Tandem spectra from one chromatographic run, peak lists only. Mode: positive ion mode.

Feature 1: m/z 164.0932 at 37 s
VERY STRONG: 164.0929
MEDIUM: 95.0153, 99.0648, 103.0744, 109.9925, 139.9814, 140.0931

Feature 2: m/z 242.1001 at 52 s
VERY STRONG: 242.0970
MEDIUM: 102.0596, 112.1124, 113.0840, 114.0581, 136.9290, 138.0611, 151.1204, 152.1018, 152.1532, 183.0362, 189.1621, 201.1832, 205.0999, 215.9057
WEAK: 123.0431, 152.9785

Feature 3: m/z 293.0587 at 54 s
VERY STRONG: 247.0480, 265.0583
STRONG: 159.0358, 221.0667, 266.0632
MEDIUM: 132.9615, 133.0130, 134.9735, 145.0237, 151.0259, 168.0181, 169.0521, 177.0431, 177.1634, 190.8741, 199.0244, 203.0630, 203.9952, 206.1240, 236.9940, 242.8682, 259.0093, 261.9040, 264.0129, 271.0273, 271.0565, 276.0105, 286.9873

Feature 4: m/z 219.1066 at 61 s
VERY STRONG: 90.0541, 124.0748, 202.1132, 217.0981
STRONG: 91.0600, 105.0048, 118.9487, 125.0785, 133.0670, 138.1265, 142.0853, 142.9723, 162.9310, 178.9337, 186.9306, 191.0558, 196.0320, 196.9461, 196.9920, 211.0445

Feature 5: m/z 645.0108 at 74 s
VERY STRONG: 227.0244, 311.0433, 358.0663, 445.9933, 460.9634, 473.4765, 477.9460, 485.8999, 527.8066, 549.9143, 559.8269, 588.9744, 598.1091, 645.0137
STRONG: 177.9926, 287.1689, 330.0808, 386.9536, 408.0991, 541.4050, 551.1093, 573.0541, 596.0016, 602.0359

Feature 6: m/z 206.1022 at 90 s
VERY STRONG: 188.0712
STRONG: 118.0658, 146.0598, 159.0897, 189.0737
MEDIUM: 115.0525, 117.0694, 142.0626, 143.0753, 170.0593
WEAK: 78.9842, 127.0600, 130.0659, 132.0803, 144.0782, 162.0602, 164.9506, 190.9637, 190.9953

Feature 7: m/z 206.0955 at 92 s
VERY STRONG: 188.0706
STRONG: 118.0662, 146.0609, 189.0715
MEDIUM: 130.0666, 132.0791, 143.0716, 144.0814, 159.0951, 170.0585
WEAK: 90.9767, 115.0553, 117.0654, 128.0707, 133.0818, 136.9279, 137.0580, 147.0625, 160.0661, 160.0909, 178.9339, 184.1268, 187.0908, 200.9898

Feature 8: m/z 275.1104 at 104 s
VERY STRONG: 275.1068
MEDIUM: 132.9570, 132.9987, 147.0318, 189.9895, 194.0883, 201.9593, 205.0365, 229.9017, 233.9962, 234.9841, 251.9862

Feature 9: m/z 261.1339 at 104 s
VERY STRONG: 84.0443, 97.0067, 132.1055, 136.9251, 142.0493, 144.1578, 148.0618, 157.0766, 170.1152, 219.9309, 219.9424, 227.0451, 239.0137, 243.0462, 259.1053
STRONG: 121.0202, 124.9394, 238.0044, 246.9619

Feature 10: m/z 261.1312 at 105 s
VERY STRONG: 261.1321
STRONG: 86.0971
MEDIUM: 121.0296, 152.1046, 186.1315, 193.0396, 212.9156, 218.0827, 237.0040

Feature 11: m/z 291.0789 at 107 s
VERY STRONG: 289.0878
MEDIUM: 115.0092, 115.9633, 124.0462, 129.0665, 133.0120, 146.0178, 159.0300, 171.0073, 217.0404, 231.0799, 235.0480, 244.0526, 275.0016, 289.0409
WEAK: 127.9746, 188.9208, 221.0131, 222.0707, 233.0740, 240.9769, 265.0948, 266.9169, 288.9137

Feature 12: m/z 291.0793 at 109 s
VERY STRONG: 289.0896
STRONG: 291.0831
MEDIUM: 107.0505, 115.0080, 115.9554, 117.0751, 121.0168, 127.0093, 131.0293, 133.0154, 145.0186, 168.0150, 174.0761, 177.0479, 190.0811, 191.0248, 207.0570, 221.0174, 221.0683, 232.0839, 263.0409, 265.2939, 266.0986, 268.9561, 270.0398, 272.9382
WEAK: 147.0441, 203.0553, 205.9708, 222.0107, 227.1364, 231.0867, 245.1217, 247.0378, 248.0338, 265.0971

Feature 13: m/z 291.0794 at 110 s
VERY STRONG: 289.0888, 291.0802
MEDIUM: 177.0437, 221.0708, 231.0824, 265.1025
WEAK: 115.0095, 132.0032, 153.0335, 166.9829, 170.0415, 172.0996, 175.0508, 189.1165, 191.1280, 192.0076, 201.0533, 203.0619, 204.0609, 207.0569, 207.1187, 208.1131, 226.0899, 232.0824, 233.0086, 238.0124, 244.1116, 247.0796, 248.0342, 251.0957, 264.9140, 266.1031, 274.1431, 289.0486

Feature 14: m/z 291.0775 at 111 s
VERY STRONG: 289.0887, 291.0798
MEDIUM: 133.0167, 177.0421, 221.0800, 231.0818
WEAK: 85.0603, 95.0864, 132.1060, 153.0187, 158.0582, 159.0320, 163.0294, 166.0871, 173.0636, 181.0414, 189.0455, 195.1407, 217.0976, 227.0836, 232.0825, 232.9301, 233.0813, 237.8800, 244.0915, 247.0862, 249.0380, 251.0799, 254.8439, 265.0952, 278.0594

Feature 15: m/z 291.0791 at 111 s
VERY STRONG: 289.0895, 291.0825
MEDIUM: 115.0083, 133.0195, 159.0320, 221.0680, 231.0788, 247.0826
WEAK: 79.0605, 114.9461, 130.0641, 133.9042, 145.0181, 151.0271, 160.0354, 161.0408, 174.0027, 177.0261, 177.0463, 184.0650, 189.0461, 190.0473, 191.1416, 195.0500, 202.0178, 203.0593, 207.0287, 207.0522, 208.0332, 227.2005, 231.0052, 233.0701, 236.0796, 266.7972, 267.0340, 289.0274

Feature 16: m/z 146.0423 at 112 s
VERY STRONG: 126.0442, 146.0435
STRONG: 117.0383, 128.0471, 133.0335
MEDIUM: 99.0830, 100.9934, 104.0285, 113.0378, 119.0679, 120.0245, 122.0183, 124.0081, 135.0466

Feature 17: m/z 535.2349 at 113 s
VERY STRONG: 297.0930
STRONG: 298.0952
MEDIUM: 195.0616, 253.1016, 261.1295, 262.1286
WEAK: 137.0964, 162.9714, 192.8879, 207.0490, 226.0987, 229.1061, 257.1996, 261.0721, 263.1373, 267.1148, 270.9830, 285.1191, 291.0710, 297.0297, 299.1001, 305.0548, 340.0901, 355.2760, 501.3020, 508.3101, 508.9751, 532.1709, 532.9409

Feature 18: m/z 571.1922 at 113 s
VERY STRONG: 297.0934
STRONG: 298.0997, 571.1841
MEDIUM: 157.0452, 192.8660, 221.0659, 222.9946, 234.0262, 283.0372, 290.0736, 291.0785, 292.0983, 302.3435, 306.1975, 316.1899, 325.9788, 351.9181, 354.7956, 410.8694, 418.1254, 427.9068, 449.4980, 465.0634, 469.1730, 477.0337, 488.0917, 494.9898, 513.1175, 521.9319, 546.0092, 546.8968, 553.0129, 555.7650, 568.1787

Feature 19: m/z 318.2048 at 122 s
VERY STRONG: 86.0964, 89.0562, 124.0836, 159.0890, 173.1285, 201.1284, 203.0912, 204.0646, 205.1223, 254.0796, 258.9782, 259.1148, 268.0510, 297.0732
STRONG: 157.0207, 158.1087, 160.9915, 173.0698, 188.9187, 208.0500, 219.1357, 237.1355, 256.2326, 264.1442, 281.1167, 288.1555, 300.1073, 301.0616

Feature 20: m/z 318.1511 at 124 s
VERY STRONG: 318.1541
STRONG: 86.0955, 205.1182, 316.2161
MEDIUM: 114.0547, 115.0062, 140.0690, 159.1132, 167.1196, 187.1179, 193.0042, 199.0867, 200.0952, 201.1219, 216.0997, 233.0594, 245.0937, 246.1341, 255.2435, 256.0728, 261.0551, 270.0972, 272.9235, 287.9326, 304.3519

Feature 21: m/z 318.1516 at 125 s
VERY STRONG: 318.1520
MEDIUM: 174.0268, 179.0689, 184.0693, 205.1193, 216.1262, 237.7427, 267.0879, 293.0372, 294.9762
WEAK: 89.0610, 146.9945, 173.0684, 176.0966, 219.1056, 221.1281, 223.0684, 227.0526, 234.0243, 237.0076, 254.0304, 259.1144, 263.0966, 271.1255, 271.1600, 274.1153, 275.1183, 279.0659, 283.9914, 284.8835, 289.2040, 293.0946, 294.0764, 296.8580, 299.0517

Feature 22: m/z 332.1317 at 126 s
VERY STRONG: 332.1327
STRONG: 133.0838
MEDIUM: 86.1019, 89.0550, 102.0558, 132.9634, 134.9621, 137.0707, 139.0890, 173.0794, 181.0564, 183.0532, 185.1272, 205.0548, 207.0073, 218.0300, 222.9934, 225.1575, 229.1535, 239.1418, 242.0955, 246.0078, 246.0538, 264.0218, 274.1172, 276.1343, 286.1331, 290.1069, 295.0781, 314.1178, 330.1266

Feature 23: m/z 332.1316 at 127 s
VERY STRONG: 332.1305
STRONG: 274.1305
MEDIUM: 83.9869, 122.0602, 135.1150, 143.0121, 143.0716, 143.0902, 143.9586, 145.0977, 154.0058, 158.0973, 159.0508, 160.0703, 170.0908, 183.0334, 189.0827, 215.0931, 227.2030, 229.1507, 233.9830, 236.1262, 245.0803, 247.1535, 253.0199, 254.1265, 256.0790, 261.0274, 264.9671, 273.0243, 277.0580, 277.1766, 298.1759, 309.9029, 311.0823, 330.1797

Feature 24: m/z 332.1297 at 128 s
VERY STRONG: 332.1300
MEDIUM: 119.0820, 124.9911, 134.0906, 140.9960, 175.1324, 186.0872, 186.1283, 195.0609, 229.1633, 233.1311, 234.9939, 239.2334, 248.9999, 254.1961, 274.1237, 275.1121, 280.0891, 286.1163, 286.9399, 291.0183, 295.1724, 314.1230, 315.0482, 330.2016
WEAK: 81.0708, 131.0880, 157.1324, 178.9616, 201.0646, 273.0756, 283.0677, 287.1169

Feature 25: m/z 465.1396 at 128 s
VERY STRONG: 465.1372
MEDIUM: 121.1034, 129.0520, 163.0895, 206.0480, 222.1477, 225.0656, 281.0974, 305.1568, 312.8447, 323.0178, 340.0998, 347.1649, 355.0803, 365.2297, 385.1513, 386.0635, 388.0472, 392.9484, 402.2191, 403.0193, 417.7014, 418.0669, 432.3857, 434.9716, 444.2285, 463.1585, 463.1889
WEAK: 373.1476, 411.9788

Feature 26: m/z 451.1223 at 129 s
VERY STRONG: 451.1173
MEDIUM: 154.0370, 161.0598, 163.0367, 195.0631, 224.9511, 248.1216, 256.0411, 261.1302, 269.1107, 274.0337, 278.0066, 283.1297, 285.9305, 331.1732, 345.0320, 348.2077, 391.2055, 392.9137, 449.0920, 449.1364

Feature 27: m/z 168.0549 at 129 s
VERY STRONG: 168.0550
STRONG: 126.0439, 139.0524
MEDIUM: 84.9595, 146.0444
WEAK: 79.0218, 80.0024, 84.9991, 102.9704, 106.0641, 108.0313, 113.0398, 114.9692, 115.0076, 117.0383, 119.0260, 122.0410, 127.9688, 133.0247, 134.9764, 135.0478, 140.0515, 141.0269, 143.9963, 145.0184, 147.0406, 148.0576, 149.0249, 149.0880, 151.0222, 154.0553, 155.0453, 159.0279, 163.0293

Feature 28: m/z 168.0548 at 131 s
VERY STRONG: 168.0551
STRONG: 139.0523
MEDIUM: 117.0392, 126.0448, 148.0575, 155.0449
WEAK: 82.9796, 93.0346, 95.0243, 104.0336, 108.0346, 113.0374, 119.0490, 122.0402, 124.0301, 124.9857, 125.0301, 127.0485, 133.0152, 133.0368, 135.0505, 145.0207, 146.0441, 151.0261, 154.0594, 156.0509, 159.0338, 159.0507, 163.0262

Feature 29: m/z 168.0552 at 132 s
VERY STRONG: 168.0552
STRONG: 139.0528
MEDIUM: 126.0457, 148.0585
WEAK: 82.0224, 84.9612, 93.0333, 100.9922, 104.0306, 108.0357, 113.0287, 114.9715, 115.0050, 116.0304, 117.0395, 118.0403, 120.0296, 122.9637, 123.0827, 124.9909, 125.9810, 127.0451, 130.0452, 130.9874, 133.0337, 135.0514, 140.0602, 145.0148, 146.0382, 151.0277, 151.0924, 154.0240, 155.0476, 160.0654, 161.0099, 163.0281

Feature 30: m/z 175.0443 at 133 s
VERY STRONG: 146.0415, 155.0471, 175.0454
MEDIUM: 104.0299, 107.0199, 114.9746, 117.0376, 124.0305, 126.0447, 133.0151, 133.0354, 142.0368, 147.0483, 162.0021
WEAK: 87.0452, 113.9627, 115.0072, 136.9299, 145.9486, 146.1514

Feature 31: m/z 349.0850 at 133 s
VERY STRONG: 349.0876
MEDIUM: 177.0386, 203.0600, 221.0650, 291.0763, 347.1620
WEAK: 115.0067, 116.0672, 145.1023, 159.0346, 160.9875, 161.9696, 168.1040, 195.0531, 202.9438, 204.1108, 205.1041, 207.1671, 218.0280, 219.0565, 247.0868, 249.0423, 249.0677, 265.0878, 282.0101, 283.1588, 284.1442, 287.2046, 288.0956, 293.0704, 302.1050, 305.0949, 309.0811, 329.0606, 329.9503, 337.6874

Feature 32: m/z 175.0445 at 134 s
VERY STRONG: 146.0424, 175.0453
STRONG: 133.0335
MEDIUM: 86.9743, 115.0038, 117.0392, 124.0275, 126.0431, 135.0532, 152.1111, 155.0488
WEAK: 121.0100, 132.0440, 133.9232, 134.9403, 145.0170, 150.9839

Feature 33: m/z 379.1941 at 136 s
VERY STRONG: 379.1893
STRONG: 315.0213, 361.1486, 377.1435
MEDIUM: 93.8875, 122.0934, 124.0762, 126.0542, 159.9776, 170.0874, 189.0914, 205.0987, 209.0878, 213.1008, 215.0660, 217.1347, 223.1054, 223.1578, 233.0730, 261.1241, 268.0027, 278.9960, 294.9608, 297.0087, 303.1357, 309.0847, 318.1066, 319.1081, 333.0378, 358.9861, 360.1530, 361.0462, 361.1171, 362.1489, 377.1844, 377.2170

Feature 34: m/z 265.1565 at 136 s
VERY STRONG: 177.0542
STRONG: 145.0242, 265.1557
MEDIUM: 117.0386, 124.0740, 133.0831, 140.9964, 145.0889, 151.0741, 167.0435, 173.1141, 178.0545, 194.0889, 220.0480, 262.0035
WEAK: 182.9850, 259.0056

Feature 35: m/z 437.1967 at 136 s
VERY STRONG: 437.2022
STRONG: 349.1974
MEDIUM: 101.0585, 170.0989, 173.1038, 177.0485, 180.0710, 195.0709, 205.0850, 208.2154, 212.9936, 223.0856, 230.0303, 243.1410, 278.0531, 279.1088, 293.9902, 294.1443, 305.1587, 306.1535, 314.0261, 318.2075, 323.0431, 334.0280, 342.0290, 343.1482, 345.1731, 348.0720, 349.9719, 370.7117, 375.2508, 390.1269, 407.1181, 411.1383, 417.1215, 435.1835

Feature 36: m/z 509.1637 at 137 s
VERY STRONG: 509.1617
STRONG: 429.1765
MEDIUM: 133.0851, 143.0352, 165.0696, 168.0887, 185.0756, 193.0423, 195.0358, 201.0546, 201.0731, 233.1334, 234.1702, 239.0883, 241.0840, 261.1286, 287.2223, 303.1401, 305.2364, 327.2042, 349.1963, 351.2173, 357.4344, 411.9540, 468.7106, 479.1464, 485.4385, 490.2484, 493.1820, 498.7825, 507.2303
WEAK: 312.1854, 359.9881, 401.9833, 415.1975, 489.1225

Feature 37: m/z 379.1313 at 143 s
VERY STRONG: 377.1424
STRONG: 319.1367, 379.1311
WEAK: 145.0164, 189.0444, 203.0542, 207.0551, 233.0708, 251.0819, 261.1291, 277.0952, 278.0984, 320.1417, 321.1240

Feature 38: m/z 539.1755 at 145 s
VERY STRONG: 539.1767
MEDIUM: 419.2256, 537.1986
WEAK: 142.9361, 157.1347, 171.0921, 195.0315, 215.9975, 227.0910, 236.1339, 239.0907, 242.1185, 257.1249, 265.1049, 267.0926, 277.0409, 283.1887, 306.1641, 311.0940, 315.0163, 317.0447, 381.1447, 383.1799, 401.1140, 408.2267, 410.2386, 420.2282, 427.0622, 427.9318, 431.1179, 432.9392, 439.2417, 474.3541, 495.2251, 511.9492, 536.2125

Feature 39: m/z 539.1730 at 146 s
VERY STRONG: 539.1760
MEDIUM: 363.0439, 419.2282, 439.2430, 537.1793
WEAK: 142.9390, 171.0625, 188.1042, 197.0859, 214.1188, 215.0548, 230.1118, 239.0943, 278.7156, 283.1260, 287.1338, 294.1122, 331.1641, 332.1735, 353.1102, 360.0148, 363.1485, 407.1572, 420.2328, 440.2405, 441.1337, 445.2563, 460.1950, 461.3145, 467.9040, 478.0802, 495.1212, 498.4943, 511.1241, 519.1638, 537.0881

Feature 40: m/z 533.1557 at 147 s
VERY STRONG: 437.2336
STRONG: 438.2462, 451.2148, 533.1563
MEDIUM: 108.9737, 121.1046, 256.9664, 259.0792, 371.2228, 382.1063, 453.1975, 531.2787
WEAK: 89.0607, 123.0830, 135.1187, 169.0203, 170.0998, 189.0274, 195.0316, 195.0620, 200.0928, 217.0769, 217.1348, 233.0688, 244.0611, 258.1094, 277.1838, 338.9097, 340.0698, 344.1109, 346.0878, 397.9954, 401.1774, 452.2153, 465.2007, 531.2050

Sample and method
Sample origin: Homo sapiens
MS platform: maXis impact HD
Method: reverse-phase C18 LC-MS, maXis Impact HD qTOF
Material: stool (fecal swab)
Extract: 90% ethanol-water
Title: American Gut Phase 1 - Metabolomics
